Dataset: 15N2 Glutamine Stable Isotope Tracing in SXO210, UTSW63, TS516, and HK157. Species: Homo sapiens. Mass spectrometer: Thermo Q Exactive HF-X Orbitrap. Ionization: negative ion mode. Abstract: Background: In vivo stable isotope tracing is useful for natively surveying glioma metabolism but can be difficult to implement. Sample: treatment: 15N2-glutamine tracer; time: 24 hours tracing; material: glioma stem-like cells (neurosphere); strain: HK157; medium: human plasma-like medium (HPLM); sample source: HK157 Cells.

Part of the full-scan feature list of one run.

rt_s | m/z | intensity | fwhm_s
79 | 168.989 | 1.7e7 | 6
79 | 223.037 | 4.0e6 | 17
80 | 124.999 | 1.6e7 | 8
80 | 136.015 | 6.5e6 | 41
80 | 212.022 | 4.5e6 | 10
80 | 185.011 | 4.5e6 | 28
80 | 185.995 | 4.0e6 | 31
80 | 109.004 | 2.5e6 | 17
80 | 180.032 | 1.3e6 | 184
80 | 136.999 | 1.1e6 | 13
81 | 157.123 | 9.0e6 | 9
84 | 124.999 | 1.5e7 | 5
84 | 94.981 | 9.2e6 | 5
85 | 73.030 | 3.0e6 | 8
86 | 168.989 | 1.7e7 | 10
86 | 94.981 | 8.6e6 | 7
87 | 143.108 | 1.1e7 | 3
88 | 94.981 | 1.1e7 | 7
88 | 135.945 | 2.7e6 | 14
88 | 141.017 | 1.7e6 | 15
88 | 76.970 | 1.4e6 | 13
89 | 223.038 | 3.9e6 | 10
90 | 143.108 | 2.9e7 | 8
90 | 229.048 | 3.6e6 | 17
90 | 144.111 | 2.5e6 | 8
93 | 164.010 | 2.2e6 | 28
93 | 192.049 | 1.6e6 | 5
94 | 73.030 | 2.8e6 | 8
96 | 124.999 | 1.6e7 | 5
96 | 94.981 | 1.1e7 | 9
96 | 229.048 | 4.0e6 | 11
96 | 185.995 | 3.7e6 | 7
96 | 135.945 | 2.9e6 | 24
96 | 155.002 | 2.9e6 | 39
96 | 172.958 | 1.6e6 | 38
96 | 137.940 | 1.2e6 | 50
96 | 163.076 | 9.7e5 | 3
97 | 192.049 | 6.1e6 | 9
97 | 76.970 | 1.5e6 | 16
97 | 289.102 | 1.2e6 | 10
